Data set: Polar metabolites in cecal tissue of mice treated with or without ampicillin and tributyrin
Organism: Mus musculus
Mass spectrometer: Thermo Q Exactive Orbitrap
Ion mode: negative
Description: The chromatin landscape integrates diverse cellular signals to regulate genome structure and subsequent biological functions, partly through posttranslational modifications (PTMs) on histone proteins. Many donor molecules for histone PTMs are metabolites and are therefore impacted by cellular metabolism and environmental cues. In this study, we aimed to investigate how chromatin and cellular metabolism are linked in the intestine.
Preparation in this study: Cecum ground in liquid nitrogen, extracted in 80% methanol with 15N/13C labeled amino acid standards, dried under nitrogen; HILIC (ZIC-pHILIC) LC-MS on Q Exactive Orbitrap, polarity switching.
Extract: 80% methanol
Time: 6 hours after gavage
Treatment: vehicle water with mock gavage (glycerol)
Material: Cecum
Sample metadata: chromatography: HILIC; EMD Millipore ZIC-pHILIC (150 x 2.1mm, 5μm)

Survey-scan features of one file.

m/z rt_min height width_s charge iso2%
106.041 24.15 9.7e4 18 - -
126.031 24.28 1.8e5 129 1 -
73.001 24.28 7.0e4 20 - -
100.004 24.35 6.5e4 619 - -
130.984 24.45 1.0e5 435 - -
256.086 24.48 8.0e4 540 - -
127.015 24.51 7.3e4 16 - -
78.959 24.68 1.1e5 28 - -
112.052 24.71 1.7e5 8 - -
127.015 24.85 7.3e4 38 - -
112.052 24.88 1.9e5 24 - -
146.961 24.91 7.6e4 397 - -
126.031 24.95 1.9e5 207 - -
73.002 24.95 6.5e4 44 - -
146.046 25.01 5.7e4 264 - -
159.979 25.18 8.3e4 403 - -
122.025 25.21 9.9e4 92 1 -
104.035 25.21 5.2e4 233 - -
98.025 25.24 1.1e5 52 - -
78.959 25.28 1.0e5 78 - -
135.032 25.34 5.2e4 129 - -
75.009 25.38 2.3e5 395 - -
103.040 25.38 1.5e5 300 - -
106.041 25.41 2.0e5 12 - -
226.966 25.41 1.2e5 397 - -
107.036 25.41 6.5e4 24 - -
100.004 25.41 6.3e4 195 - -
68.014 25.41 5.8e4 8 - -
112.052 25.44 1.9e5 14 - -
131.035 25.44 4.8e4 403 - -
174.956 25.48 2.1e5 383 - -
101.025 25.48 1.8e5 243 - -
122.988 25.51 1.1e5 236 - -
228.960 25.54 6.3e4 205 - -
146.046 25.61 6.7e4 129 - -
106.041 25.67 1.5e5 12 - -
73.002 25.74 6.7e4 14 - -
178.978 25.77 4.8e5 276 - -
143.916 25.81 6.5e4 133 - -
206.973 25.84 1.3e5 249 - -
106.041 25.87 1.7e5 46 - -
150.983 25.94 3.0e5 284 - -
160.976 25.94 9.2e4 409 - -
122.025 25.97 9.6e4 106 - -
200.965 25.97 4.5e4 189 - -
94.993 26.14 6.2e4 304 - -
112.023 26.30 9.1e4 283 - -
78.959 26.34 9.1e4 54 - -
73.002 26.37 6.4e4 14 - -
142.051 26.40 5.7e4 488 - -
73.002 26.47 6.4e4 6 - -
73.002 26.54 6.2e4 8 - -
112.052 26.57 1.7e5 8 - -
127.015 26.74 7.4e4 127 - -
117.019 26.80 7.2e4 34 - -
112.052 26.90 2.0e5 8 - -
338.197 26.93 5.7e4 24 1 -
73.003 26.97 6.1e4 6 - -
89.941 27.00 4.6e4 76 - -
82.041 27.03 4.8e5 560 - -
112.052 27.03 2.4e5 8 - -
149.994 27.03 5.3e4 8 - -
60.977 27.10 4.4e4 46 - -
111.000 27.13 5.2e4 16 - -
112.052 27.17 2.8e5 10 - -
90.010 27.20 1.1e5 22 - -
61.009 27.20 5.0e4 12 - -
61.008 27.33 5.6e4 10 - -
190.955 27.37 4.4e4 74 - -
206.929 27.37 4.3e4 111 - -
123.902 27.40 1.1e5 54 - -
73.003 27.47 7.2e4 28 - -
96.970 27.53 1.6e5 42 - -
172.958 27.57 8.9e4 105 - -
114.936 27.60 7.4e4 32 - -
61.008 27.60 6.6e4 10 - -
101.025 27.67 1.5e5 149 - -
109.041 27.77 2.3e5 422 - -
91.030 27.77 5.6e4 22 - -
149.994 27.83 4.5e4 16 - -
73.002 27.90 1.0e5 30 - -
114.936 27.90 8.1e4 44 - -
61.008 27.93 8.7e4 12 - -
107.036 27.97 3.2e5 8 - -
109.041 27.97 2.8e5 8 1 -
145.052 27.97 1.3e5 8 - -
107.044 27.97 7.9e4 8 - -
121.052 27.97 7.1e4 8 - -
60.978 27.97 6.5e4 8 - -
148.052 27.97 5.4e4 8 - -
171.067 27.97 5.0e4 8 - -
163.063 27.97 4.6e4 8 - -
122.036 27.97 4.5e4 10 - -
130.041 27.97 4.5e4 12 - -
65.998 27.97 4.3e4 24 - -
116.072 28.00 7.4e4 52 - -
60.978 28.10 7.6e4 8 - -
60.977 28.17 1.0e5 22 - -
88.041 28.20 3.5e5 46 - -
61.008 28.23 8.9e4 8 - -
